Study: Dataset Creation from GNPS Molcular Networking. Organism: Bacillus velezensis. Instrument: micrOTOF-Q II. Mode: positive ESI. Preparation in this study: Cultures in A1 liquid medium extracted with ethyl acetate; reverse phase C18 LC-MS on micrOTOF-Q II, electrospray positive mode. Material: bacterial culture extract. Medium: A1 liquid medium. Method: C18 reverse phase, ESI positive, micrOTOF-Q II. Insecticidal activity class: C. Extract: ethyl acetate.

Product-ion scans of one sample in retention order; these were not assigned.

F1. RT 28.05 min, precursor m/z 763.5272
121.0643, 27;
133.0816, 28;
285.2781, 30;
291.2218, 14;
317.6969, 16;
329.3071, 32;
349.7648, 19;
353.2152, 16;
423.3129, 16;
613.4287, 40;
614.4234, 19;
747.5077, 31;
748.5137, 19;
755.0096, 38;
755.5233, 15;
756.0110, 21;
761.4819, 17;
763.5200, 100

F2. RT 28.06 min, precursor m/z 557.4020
95.0719, 25;
105.0680, 22;
269.1697, 20;
291.2222, 31;
305.2336, 18;
308.0214, 18;
309.1616, 21;
311.1903, 20;
371.2183, 69;
384.3420, 17;
412.3283, 19;
414.3386, 17;
423.3054, 100;
424.3083, 36;
543.3683, 23;
554.5610, 20;
555.3481, 38;
555.5581, 34

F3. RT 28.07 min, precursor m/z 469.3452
93.0681, 34;
101.0612, 71;
105.0710, 37;
109.1018, 32;
121.0605, 69;
122.0637, 29;
270.0349, 28;
283.1757, 62;
291.2346, 57;
305.2355, 49;
311.2066, 38;
315.1746, 57;
329.1924, 51;
343.2257, 28;
455.3138, 30;
466.3051, 32;
467.2926, 100;
467.5326, 31

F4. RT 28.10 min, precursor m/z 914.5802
91.0529, 100;
109.0982, 44;
134.1210, 46;
150.1342, 46;
163.0824, 55;
275.2197, 45;
277.2241, 48;
278.2083, 45;
281.0755, 41;
309.2743, 77;
357.1284, 51;
423.3080, 74;
427.2870, 45;
481.3156, 39;
493.3787, 37;
579.2919, 41;
647.3831, 51;
805.8444, 50

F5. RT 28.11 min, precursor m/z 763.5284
117.0905, 40;
121.0646, 26;
133.0884, 30;
285.2792, 37;
286.2875, 17;
291.2281, 45;
327.7702, 23;
329.3029, 48;
349.7708, 23;
350.2706, 22;
397.2498, 21;
423.3120, 31;
613.4307, 76;
747.5142, 67;
748.5263, 29;
754.9936, 34;
755.5056, 25;
763.5197, 100

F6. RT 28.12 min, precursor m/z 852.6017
121.0632, 33;
247.1987, 18;
292.2321, 50;
299.0504, 20;
357.0595, 24;
357.1517, 21;
359.0613, 21;
372.0950, 48;
423.2979, 26;
447.1164, 29;
542.1528, 20;
701.4791, 20;
702.5047, 20;
703.4576, 19;
835.6318, 20;
836.5602, 26;
837.6028, 33;
852.5928, 100

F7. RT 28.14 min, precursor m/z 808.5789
121.0592, 12;
247.2097, 3;
291.2331, 9;
299.1900, 7;
307.1703, 3;
331.2560, 3;
335.2531, 9;
377.2859, 4;
413.2609, 4;
423.3313, 3;
657.4474, 9;
658.4592, 15;
659.4543, 5;
716.4897, 4;
791.5508, 14;
792.5536, 24;
793.5381, 8;
808.5793, 100

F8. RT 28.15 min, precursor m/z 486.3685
91.0527, 12;
119.0817, 12;
121.0677, 17;
133.0872, 13;
267.1654, 12;
291.2309, 55;
292.2311, 10;
305.2456, 97;
306.2520, 20;
311.1897, 25;
315.1794, 100;
316.1824, 13;
329.1940, 21;
335.2567, 20;
345.2752, 9;
441.3241, 11;
469.3503, 57;
470.3560, 11

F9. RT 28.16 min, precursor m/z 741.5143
133.0820, 26;
265.1642, 19;
270.0213, 13;
285.2780, 20;
307.1773, 16;
327.2017, 9;
327.7631, 19;
328.2499, 11;
329.2971, 19;
349.7884, 10;
353.2252, 13;
397.2428, 10;
634.8951, 9;
732.9911, 33;
733.4831, 15;
733.9990, 13;
739.4791, 11;
741.5047, 100

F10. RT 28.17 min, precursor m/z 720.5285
133.0840, 20;
261.2100, 15;
270.0317, 13;
273.2117, 14;
291.2262, 27;
293.1850, 13;
297.1550, 16;
316.1169, 17;
317.2375, 26;
335.2557, 16;
423.3079, 21;
569.3966, 83;
570.4075, 54;
627.4703, 14;
703.4890, 100;
704.5016, 25;
705.4909, 17;
718.5007, 35

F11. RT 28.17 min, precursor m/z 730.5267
115.0714, 50;
255.2354, 25;
262.2502, 10;
270.2122, 10;
301.7190, 11;
302.6896, 10;
423.3008, 10;
425.2002, 17;
445.3296, 11;
482.4910, 25;
633.4573, 11;
711.4417, 11;
711.5741, 15;
713.4991, 43;
714.5098, 23;
727.4587, 18;
728.4779, 22;
730.5189, 100

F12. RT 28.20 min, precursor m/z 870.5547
117.0625, 30;
121.0651, 69;
122.0691, 32;
150.1283, 19;
163.0772, 47;
277.2116, 40;
278.2151, 26;
314.8063, 26;
316.1037, 23;
322.2367, 24;
337.2389, 20;
423.2972, 35;
431.3015, 20;
576.2363, 20;
601.3890, 20;
817.6362, 20;
854.5112, 51;
870.5538, 100

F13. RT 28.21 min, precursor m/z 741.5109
117.0844, 12;
133.0824, 22;
265.1677, 20;
270.0247, 12;
285.2748, 19;
295.6840, 10;
305.7435, 14;
309.2631, 8;
329.2987, 17;
330.2963, 9;
349.7639, 11;
353.2131, 13;
357.1538, 10;
371.7794, 13;
732.9893, 29;
733.5010, 37;
739.4544, 14;
741.5072, 100

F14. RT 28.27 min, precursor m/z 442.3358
91.0495, 11;
105.0685, 12;
107.0478, 13;
119.0797, 13;
121.0657, 35;
122.0615, 11;
261.2189, 14;
262.2263, 13;
271.1519, 100;
272.1566, 10;
285.1687, 77;
291.2280, 91;
305.2435, 25;
349.2700, 25;
357.1470, 29;
358.1425, 10;
398.2289, 16;
425.3264, 29

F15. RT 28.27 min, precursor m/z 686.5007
255.2294, 52;
256.2370, 9;
283.2567, 12;
335.1595, 10;
353.1707, 15;
357.1468, 100;
358.1598, 21;
359.0316, 8;
359.1389, 11;
373.1094, 14;
374.1291, 8;
387.3083, 9;
398.1668, 13;
669.4832, 28;
670.4918, 10;
683.5173, 11;
684.4194, 19;
686.5044, 78

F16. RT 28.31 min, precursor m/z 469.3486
91.0457, 20;
123.0672, 19;
273.2503, 29;
277.2191, 18;
295.1696, 16;
315.2325, 21;
327.1820, 16;
336.2534, 19;
357.1440, 42;
388.2897, 18;
397.2873, 16;
415.3285, 100;
416.3250, 24;
425.3241, 17;
433.3189, 44;
452.3131, 16;
467.3167, 60;
467.5346, 35

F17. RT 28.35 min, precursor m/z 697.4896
117.0864, 30;
133.0892, 41;
265.1655, 24;
274.1779, 28;
285.2755, 58;
309.2031, 29;
317.7656, 24;
327.7542, 42;
329.2993, 59;
349.7683, 33;
353.2152, 35;
357.1401, 56;
371.2245, 25;
397.2405, 24;
573.3367, 30;
689.9491, 43;
695.4349, 31;
697.4875, 100

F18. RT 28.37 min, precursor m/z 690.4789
115.0720, 43;
119.0830, 3;
133.0864, 3;
198.7749, 2;
277.2083, 2;
283.2512, 2;
303.2602, 2;
335.1624, 8;
357.1463, 22;
358.1430, 11;
359.1469, 7;
398.1740, 3;
551.5163, 3;
664.4551, 2;
687.5551, 6;
688.1607, 2;
688.5321, 6;
690.4749, 100

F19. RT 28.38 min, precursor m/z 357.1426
90.0468, 7;
97.0973, 5;
107.0761, 6;
110.0543, 13;
119.0806, 6;
123.0772, 5;
263.8285, 6;
305.2374, 6;
321.3226, 11;
323.2775, 4;
330.2770, 5;
338.3331, 9;
339.2540, 6;
340.2967, 6;
341.2552, 7;
344.2196, 4;
355.1022, 7;
355.2788, 100

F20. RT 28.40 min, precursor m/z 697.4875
133.0821, 30;
265.1681, 19;
283.1762, 18;
285.2789, 57;
295.6886, 31;
297.2335, 15;
305.7375, 23;
309.1888, 25;
327.1977, 21;
327.7618, 29;
329.3076, 29;
349.7745, 15;
353.2162, 32;
357.1586, 19;
591.3474, 18;
688.9781, 39;
689.4808, 31;
697.4785, 100

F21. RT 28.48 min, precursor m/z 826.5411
91.0494, 100;
92.0488, 56;
119.0796, 79;
126.0876, 47;
129.1054, 47;
147.0883, 47;
165.0885, 41;
277.2191, 60;
341.2481, 44;
357.1437, 84;
360.7443, 37;
424.3103, 49;
426.3353, 37;
471.3058, 36;
518.2997, 41;
691.2966, 56;
723.5911, 38;
810.5025, 43

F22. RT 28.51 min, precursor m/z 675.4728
117.0870, 28;
121.0665, 22;
133.0848, 53;
285.2801, 28;
291.2322, 71;
305.2492, 17;
327.7597, 31;
329.3036, 42;
330.2065, 36;
353.2158, 30;
399.2379, 48;
525.3736, 100;
583.4223, 29;
659.4633, 83;
660.4713, 32;
666.9524, 30;
667.4576, 26;
675.4788, 52

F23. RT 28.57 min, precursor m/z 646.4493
115.0732, 49;
122.0677, 4;
291.2162, 5;
321.2414, 4;
335.1619, 100;
336.1642, 11;
337.1447, 4;
338.0917, 5;
353.1864, 12;
369.1900, 8;
373.1102, 12;
376.1921, 17;
377.2446, 4;
435.3439, 4;
483.3309, 7;
629.4334, 5;
644.5491, 4;
646.4514, 75

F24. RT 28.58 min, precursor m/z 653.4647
131.0690, 26;
133.0838, 90;
265.1608, 30;
285.2759, 91;
286.2668, 24;
295.6783, 35;
297.2361, 30;
309.1865, 55;
311.2057, 22;
327.1971, 24;
329.3020, 100;
353.2215, 54;
357.1495, 34;
397.2318, 44;
441.2650, 26;
485.2881, 28;
644.9380, 31;
645.4622, 21

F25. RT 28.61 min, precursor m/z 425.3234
91.0442, 3;
100.0848, 3;
105.0695, 3;
107.0498, 7;
109.0887, 8;
121.0264, 7;
127.1109, 5;
128.1106, 4;
149.0258, 7;
167.0393, 3;
275.2722, 3;
277.2303, 4;
291.2359, 29;
315.1066, 5;
355.2628, 6;
365.1907, 9;
371.3317, 3;
423.3073, 100

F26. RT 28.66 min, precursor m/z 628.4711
105.0669, 4;
107.0907, 3;
269.1752, 4;
305.2454, 5;
331.2505, 3;
335.2533, 5;
337.1957, 4;
355.2124, 7;
395.3640, 31;
396.3660, 11;
413.3734, 100;
414.3750, 35;
415.3804, 5;
431.3847, 9;
481.3541, 7;
499.3549, 4;
615.4423, 9;
626.3682, 6

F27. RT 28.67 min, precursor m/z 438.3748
109.0948, 17;
119.0769, 25;
130.0425, 17;
133.0808, 33;
283.2098, 17;
291.2277, 100;
301.1394, 19;
317.1127, 23;
324.0748, 38;
357.1437, 94;
358.1454, 21;
377.2518, 18;
398.1896, 16;
403.3271, 19;
420.4338, 16;
421.3686, 22;
422.3680, 48;
423.3502, 21

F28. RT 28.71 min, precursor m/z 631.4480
133.0829, 47;
269.1761, 29;
285.2740, 39;
291.2343, 24;
305.2442, 23;
309.1865, 24;
329.3048, 25;
335.2524, 37;
355.2097, 85;
395.3650, 31;
413.3747, 94;
414.3778, 73;
481.3502, 100;
482.3604, 25;
499.3595, 31;
539.3861, 28;
615.4371, 87;
616.4466, 41

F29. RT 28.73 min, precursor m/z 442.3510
91.0505, 4;
105.0691, 5;
121.0616, 10;
285.1684, 4;
291.2299, 100;
292.2309, 16;
293.2334, 3;
299.1867, 7;
425.3202, 6

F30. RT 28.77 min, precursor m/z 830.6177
99.0695, 8;
133.0835, 10;
357.1302, 7;
388.7620, 9;
424.3700, 7;
425.2986, 9;
499.3062, 8;
506.2298, 7;
539.4057, 8;
559.3679, 12;
585.4434, 8;
600.4716, 11;
668.6364, 8;
737.4411, 9;
762.4988, 8;
814.5807, 8;
815.5747, 12;
830.6195, 100

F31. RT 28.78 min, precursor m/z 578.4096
95.0140, 3;
105.0648, 6;
109.0900, 3;
130.0359, 4;
305.2407, 3;
313.2800, 3;
336.2455, 4;
355.2009, 3;
356.2098, 5;
357.2170, 6;
384.2437, 2;
482.3498, 4;
507.3266, 3;
558.3994, 4;
560.3965, 3;
575.3334, 3;
576.4145, 4;
578.4152, 100

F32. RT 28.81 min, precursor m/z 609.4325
117.0901, 34;
133.0808, 88;
265.1621, 39;
285.2746, 84;
295.6894, 24;
299.0853, 19;
309.1872, 46;
329.3040, 81;
353.2170, 43;
355.0696, 100;
356.0700, 39;
357.1496, 19;
397.2422, 38;
479.3824, 20;
502.8152, 21;
591.3411, 22;
601.4301, 19;
607.3817, 21

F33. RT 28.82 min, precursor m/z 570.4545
291.2270, 16;
315.2874, 31;
335.2656, 9;
355.2032, 24;
357.1485, 9;
358.1542, 12;
371.2315, 53;
372.2393, 13;
437.3086, 8;
481.3449, 14;
538.4249, 8;
553.4330, 100;
554.4415, 23;
555.4393, 13;
556.4431, 9;
567.4012, 8;
567.6269, 11;
568.6263, 13

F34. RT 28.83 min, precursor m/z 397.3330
95.0416, 4;
103.0624, 5;
105.0764, 10;
121.0641, 8;
252.0413, 4;
259.2142, 7;
261.2316, 9;
277.2121, 16;
283.2228, 15;
295.2208, 8;
305.2476, 28;
345.2885, 4;
357.1425, 100;
358.1512, 11;
365.3076, 4;
378.3286, 13;
379.3294, 5;
395.3414, 8

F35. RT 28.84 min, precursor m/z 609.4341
117.0933, 22;
133.0849, 96;
265.1608, 33;
283.1790, 23;
285.2778, 78;
299.0600, 32;
305.7394, 37;
309.1941, 47;
327.2106, 23;
329.3052, 67;
330.3096, 20;
353.2149, 61;
355.0695, 100;
356.0684, 25;
357.0665, 41;
397.2428, 48;
415.0313, 23;
435.3778, 21

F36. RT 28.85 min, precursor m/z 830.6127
115.0750, 6;
117.1139, 5;
269.2415, 5;
331.2592, 5;
357.1345, 5;
387.7862, 5;
398.1518, 5;
408.2837, 7;
418.1211, 5;
448.3382, 6;
457.0905, 5;
479.1825, 5;
634.4479, 5;
701.4546, 5;
813.6146, 11;
814.5780, 10;
814.7104, 5;
830.6161, 100

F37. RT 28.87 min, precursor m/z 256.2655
100.1361, 33;
102.0911, 100;
137.8498, 33;
227.2056, 18

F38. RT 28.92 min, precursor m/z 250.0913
105.0388, 51;
105.1439, 13;
106.0918, 10;
112.0329, 43;
113.0131, 100;
113.0967, 7;
128.0496, 29;
129.0502, 24;
130.0515, 55;
131.0466, 37;
157.0273, 40;
163.0562, 32;
176.0546, 32;
179.0616, 25

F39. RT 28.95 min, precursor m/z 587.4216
117.0856, 20;
121.0668, 16;
133.0847, 43;
269.1779, 20;
285.2772, 33;
287.2375, 14;
291.2308, 73;
293.1758, 23;
305.2463, 38;
311.1828, 100;
331.2638, 28;
349.2703, 34;
355.2086, 38;
437.3232, 35;
455.3402, 29;
495.3630, 37;
571.4143, 95;
572.4290, 25

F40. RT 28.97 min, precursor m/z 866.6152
91.0548, 62;
106.0664, 62;
117.1186, 82;
130.0911, 57;
133.0837, 68;
273.2397, 71;
296.3232, 59;
318.2608, 65;
343.2036, 79;
373.1143, 63;
424.3069, 94;
465.3059, 60;
558.1064, 60;
591.4144, 59;
651.4257, 71;
658.4771, 100;
692.5840, 59;
866.6196, 84

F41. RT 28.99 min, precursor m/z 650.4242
91.0491, 9;
92.0536, 1;
117.0652, 4;
118.0763, 1;
119.0806, 2;
121.0622, 6;
163.0741, 21;
164.0747, 2;
277.2125, 3;
295.1483, 2;
321.2429, 2;
335.1566, 1;
339.1724, 1;
521.2754, 2;
522.2792, 1;
633.4044, 2;
634.3930, 1;
650.4239, 100

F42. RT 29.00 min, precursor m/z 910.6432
109.1032, 48;
158.9608, 48;
247.2727, 44;
292.2428, 36;
327.2868, 34;
329.2515, 37;
340.1125, 34;
358.1579, 100;
373.1335, 39;
398.1756, 40;
403.2789, 55;
481.2921, 36;
601.1116, 44;
726.4906, 37;
773.5023, 33;
819.6891, 47;
820.4656, 35;
895.5771, 37

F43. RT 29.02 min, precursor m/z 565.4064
95.0853, 32;
117.0880, 45;
133.0816, 87;
265.1596, 42;
285.2794, 90;
299.3423, 32;
309.1857, 76;
329.3077, 53;
330.3085, 27;
353.2206, 80;
357.1463, 100;
377.2100, 39;
397.2458, 30;
415.2466, 44;
485.3061, 31;
547.3428, 66;
562.5530, 33;
563.3584, 33

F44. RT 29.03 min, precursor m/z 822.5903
123.1194, 8;
305.2441, 10;
323.1847, 9;
344.2542, 7;
423.3135, 28;
424.2839, 8;
488.3231, 7;
520.4037, 7;
564.6843, 7;
613.4409, 18;
614.4222, 13;
621.3870, 8;
627.2919, 8;
642.1237, 8;
671.4489, 9;
805.5630, 8;
806.5666, 11;
822.5829, 100

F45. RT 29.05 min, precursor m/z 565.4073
111.1141, 29;
117.0904, 65;
133.0870, 100;
265.1620, 34;
283.1723, 34;
285.2766, 89;
286.2847, 15;
309.1933, 51;
327.1956, 17;
329.3024, 71;
330.2998, 19;
353.2050, 45;
357.1530, 19;
397.2384, 52;
415.2572, 16;
441.2634, 20;
485.2702, 15;
547.3266, 24

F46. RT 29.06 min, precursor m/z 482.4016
96.0472, 8;
105.0667, 10;
123.0779, 8;
133.0777, 19;
271.2626, 13;
283.1744, 100;
284.1733, 13;
291.2263, 19;
335.2528, 12;
343.2037, 9;
411.3520, 9;
423.3073, 13;
462.3941, 8;
463.2773, 8;
464.4779, 13;
465.3756, 87;
466.3831, 18;
480.5435, 36

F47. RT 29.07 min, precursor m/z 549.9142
115.0702, 17;
117.0895, 100;
119.0874, 50;
120.0868, 17;
141.1242, 14;
263.1286, 29;
291.2167, 78;
331.2358, 22;
349.2628, 43;
357.1386, 29;
373.1284, 15;
407.2964, 53;
465.3328, 37;
478.4787, 15;
483.3552, 28;
530.4140, 16;
531.2915, 20;
547.3887, 22

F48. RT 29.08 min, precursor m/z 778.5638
105.0648, 6;
107.0818, 8;
111.0561, 7;
247.2153, 7;
273.2157, 7;
299.2582, 7;
307.2506, 7;
357.1413, 10;
373.1205, 7;
386.2990, 9;
523.4044, 6;
569.3841, 9;
570.3997, 16;
686.4767, 6;
734.5711, 7;
761.5674, 7;
763.5557, 7;
778.5653, 100

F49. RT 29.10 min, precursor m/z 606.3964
91.0491, 11;
92.0538, 1;
117.0690, 3;
119.0777, 2;
121.0635, 2;
163.0764, 11;
277.2128, 8;
278.2141, 2;
295.1478, 3;
313.1709, 2;
321.2396, 2;
355.0679, 5;
357.1494, 2;
359.1923, 2;
477.2415, 8;
589.3785, 3;
590.3806, 1;
606.3976, 100

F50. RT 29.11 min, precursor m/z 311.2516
90.0802, 4;
91.0481, 3;
94.0716, 5;
95.0805, 11;
105.0676, 2;
107.0830, 4;
119.0387, 5;
138.1125, 2;
139.0748, 4;
253.1937, 3;
256.0915, 5;
259.2062, 4;
260.2156, 4;
277.2171, 6;
278.2285, 8;
293.2663, 4;
296.1262, 6;
311.2545, 100

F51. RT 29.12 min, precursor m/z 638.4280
107.0853, 2;
257.1350, 3;
285.1712, 3;
333.2433, 2;
371.1954, 2;
377.2535, 3;
380.3371, 7;
381.3381, 4;
393.2742, 2;
417.2467, 2;
483.3477, 2;
511.2861, 3;
551.3171, 7;
552.3290, 3;
635.4766, 4;
636.4147, 15;
636.5663, 14;
638.4296, 100

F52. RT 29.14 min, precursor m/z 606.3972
91.0499, 12;
92.0526, 2;
117.0672, 3;
118.0799, 1;
119.0750, 2;
121.0627, 6;
163.0746, 21;
164.0801, 2;
277.2128, 8;
295.1546, 3;
321.2437, 3;
355.0685, 3;
471.3234, 2;
477.2455, 5;
478.2536, 1;
589.3707, 3;
590.3748, 1;
606.3974, 100

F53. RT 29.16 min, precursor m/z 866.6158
107.0769, 61;
112.0698, 43;
121.0603, 44;
129.0832, 44;
147.0835, 49;
271.2351, 47;
291.2378, 69;
316.2091, 64;
364.4337, 47;
371.3568, 43;
423.3011, 100;
423.4315, 43;
479.3581, 46;
657.4709, 74;
658.4500, 87;
788.5787, 49;
842.9724, 54;
850.6125, 66

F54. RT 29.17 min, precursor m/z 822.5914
91.0542, 6;
95.0750, 6;
103.0626, 5;
121.0619, 5;
133.0863, 5;
291.2424, 12;
335.2554, 7;
357.1789, 7;
401.3314, 5;
423.3061, 28;
488.2966, 6;
613.4426, 8;
614.4197, 6;
730.5027, 5;
805.5667, 10;
806.5687, 14;
807.5752, 8;
822.5901, 100

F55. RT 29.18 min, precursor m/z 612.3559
266.9919, 10;
281.0461, 7;
285.0098, 17;
286.0087, 6;
299.0643, 16;
300.0530, 6;
344.9723, 5;
355.0695, 100;
356.0692, 51;
357.0672, 36;
358.0630, 9;
415.0394, 8;
419.0001, 6;
578.1343, 10;
609.3819, 15;
610.1723, 14;
610.3767, 9;
612.3560, 67

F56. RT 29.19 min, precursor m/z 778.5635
107.0784, 3;
121.0618, 4;
261.2117, 5;
291.2335, 4;
305.2421, 7;
320.7316, 2;
335.2413, 4;
349.2527, 4;
423.4069, 3;
424.3115, 3;
569.3920, 14;
570.4083, 3;
627.4465, 7;
629.4573, 3;
674.4970, 3;
761.5371, 12;
762.5300, 7;
778.5632, 100

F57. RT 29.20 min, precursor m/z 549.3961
105.0651, 17;
107.0820, 18;
115.0715, 26;
117.0876, 63;
119.0843, 100;
262.1885, 12;
263.1234, 33;
284.3177, 13;
291.2152, 45;
298.3466, 15;
349.2568, 25;
367.2660, 12;
397.2014, 22;
407.2902, 33;
465.3425, 24;
483.3523, 16;
531.2728, 18;
546.4633, 12

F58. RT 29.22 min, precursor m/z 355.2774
95.0820, 1;
107.0856, 1;
109.1008, 2;
116.1347, 1;
217.8088, 1;
256.0406, 1;
271.1615, 1;
275.1354, 1;
289.2321, 1;
295.1008, 1;
298.2985, 1;
316.2704, 1;
321.3376, 2;
324.2866, 1;
337.1634, 1;
341.2389, 1;
353.2900, 1;
355.2787, 100

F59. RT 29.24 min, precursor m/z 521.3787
105.0694, 8;
133.0806, 14;
270.0712, 70;
271.0854, 10;
288.0856, 100;
289.0981, 18;
300.0753, 19;
309.1792, 13;
327.2068, 11;
329.2957, 9;
330.1312, 10;
344.0679, 10;
357.1422, 10;
386.1171, 13;
404.1414, 8;
459.2765, 9;
503.3087, 13;
519.4016, 13

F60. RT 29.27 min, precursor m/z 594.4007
289.2150, 2;
291.2229, 1;
329.1911, 2;
345.1909, 2;
373.2188, 2;
374.2374, 1;
439.3322, 1;
468.2903, 1;
507.2890, 8;
508.2952, 2;
521.3102, 2;
590.6322, 1;
592.3755, 9;
594.4018, 100

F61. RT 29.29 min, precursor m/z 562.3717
91.0496, 29;
92.0522, 2;
93.0636, 2;
117.0679, 3;
119.0792, 3;
121.0624, 12;
135.0820, 2;
163.0765, 36;
164.0793, 3;
277.2136, 12;
295.1525, 6;
315.1751, 5;
321.2388, 5;
427.3040, 3;
433.2207, 16;
434.2277, 3;
545.3536, 4;
562.3708, 100

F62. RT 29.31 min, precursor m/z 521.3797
89.0547, 18;
133.0839, 77;
265.1735, 12;
270.0739, 91;
285.2862, 12;
286.2803, 14;
288.0869, 100;
289.0901, 11;
309.1924, 17;
329.3096, 13;
330.1319, 17;
344.0928, 14;
357.1490, 15;
371.2224, 13;
374.1109, 18;
386.1244, 13;
404.1250, 20;
503.3114, 17

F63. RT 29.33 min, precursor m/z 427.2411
141.0643, 7;
149.0193, 8;
254.2529, 5;
281.1303, 8;
285.1804, 9;
291.2218, 11;
301.1438, 74;
302.1404, 20;
305.2199, 5;
315.1187, 6;
355.2466, 11;
365.1933, 6;
391.3912, 9;
410.2768, 6;
411.2609, 6;
422.1437, 6;
425.3104, 25;
427.2475, 100

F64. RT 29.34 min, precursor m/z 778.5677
121.0620, 4;
135.0817, 3;
261.2161, 3;
291.2296, 10;
292.2207, 4;
299.1720, 3;
305.2505, 3;
335.2510, 5;
443.2623, 3;
444.2693, 4;
569.3951, 18;
570.4052, 8;
627.4553, 5;
628.4550, 6;
761.5341, 19;
762.5433, 10;
763.5492, 3;
778.5627, 100

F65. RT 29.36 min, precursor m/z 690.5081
291.2269, 7;
305.2494, 17;
335.1581, 18;
335.2526, 7;
355.2138, 8;
357.1466, 30;
358.1417, 9;
399.2328, 18;
481.3436, 17;
510.4061, 13;
511.4197, 8;
539.3880, 21;
540.3921, 9;
541.3801, 6;
673.4872, 22;
674.5047, 11;
688.4729, 10;
690.5060, 100

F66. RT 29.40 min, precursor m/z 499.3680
105.0672, 19;
117.0896, 22;
119.0719, 13;
121.0647, 26;
133.0817, 46;
135.0768, 18;
261.2180, 39;
291.2284, 100;
292.2287, 17;
301.2501, 17;
305.2470, 97;
306.2537, 21;
315.1775, 62;
349.2715, 57;
371.2339, 19;
427.2963, 34;
483.3705, 46;
484.3658, 23

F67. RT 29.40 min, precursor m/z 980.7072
97.0939, 6;
133.0858, 21;
169.1557, 6;
258.1715, 6;
283.2470, 9;
310.2773, 7;
311.1121, 6;
316.1219, 8;
334.0800, 8;
357.1459, 42;
372.0442, 6;
373.1357, 6;
398.1830, 9;
631.4573, 6;
652.9590, 6;
669.1545, 7;
964.6577, 19;
980.7066, 100

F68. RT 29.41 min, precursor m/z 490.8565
101.0680, 9;
105.0769, 8;
135.1088, 11;
149.1193, 7;
277.2353, 10;
298.2690, 9;
322.1277, 7;
353.2644, 8;
357.1436, 74;
423.2967, 10;
443.3412, 7;
444.3344, 8;
448.2957, 10;
455.3390, 14;
488.1865, 9;
488.3492, 8;
488.9929, 8;
489.3478, 100

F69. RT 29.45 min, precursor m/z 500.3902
91.0490, 9;
105.0687, 11;
107.0522, 7;
118.0750, 6;
119.0784, 9;
121.0629, 19;
133.0843, 12;
261.2184, 12;
262.2161, 7;
291.2298, 46;
305.2415, 24;
315.1767, 100;
316.1878, 10;
349.2704, 18;
371.2410, 14;
427.3001, 40;
428.3046, 11;
483.3620, 14

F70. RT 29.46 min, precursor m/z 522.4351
130.1521, 6;
136.0621, 8;
145.1199, 74;
146.1242, 7;
270.0719, 63;
271.0830, 9;
288.0863, 75;
289.0894, 17;
289.2430, 6;
300.0809, 15;
330.1331, 28;
344.0761, 14;
374.1232, 8;
386.1347, 6;
404.1314, 20;
483.3398, 7;
520.1774, 100;
520.3655, 15

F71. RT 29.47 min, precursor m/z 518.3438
91.0503, 100;
92.0550, 8;
117.0658, 6;
119.0776, 7;
121.0622, 24;
130.1570, 19;
163.0752, 57;
164.0751, 6;
270.0726, 41;
271.1494, 16;
277.2148, 39;
288.0855, 46;
289.0860, 12;
357.1470, 7;
389.1935, 36;
390.1879, 8;
404.1433, 9;
518.3417, 68

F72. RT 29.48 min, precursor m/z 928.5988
111.0773, 63;
122.1029, 70;
267.2973, 74;
284.1176, 100;
340.2526, 86;
357.1295, 89;
372.3503, 63;
394.3167, 89;
396.3455, 82;
412.1317, 72;
449.2932, 58;
501.3623, 84;
539.4160, 70;
550.3557, 70;
599.1708, 60;
666.5670, 77;
733.6337, 60;
749.1925, 60

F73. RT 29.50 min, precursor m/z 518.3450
91.0490, 100;
92.0547, 6;
117.0748, 6;
119.0815, 7;
121.0637, 19;
130.1556, 9;
163.0740, 61;
164.0802, 6;
270.0751, 22;
271.1525, 9;
277.2147, 26;
278.2156, 7;
288.0845, 34;
295.1534, 5;
389.1944, 24;
390.1952, 5;
404.1326, 6;
518.3454, 62

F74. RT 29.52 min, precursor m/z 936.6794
97.0940, 53;
99.0944, 48;
113.0504, 47;
133.0766, 52;
285.2811, 49;
309.1682, 48;
338.2135, 52;
339.2852, 47;
347.0305, 48;
423.2875, 47;
457.3013, 53;
485.2918, 62;
570.2883, 48;
603.5616, 53;
890.5670, 49;
920.6356, 99;
921.6730, 100;
922.6279, 52
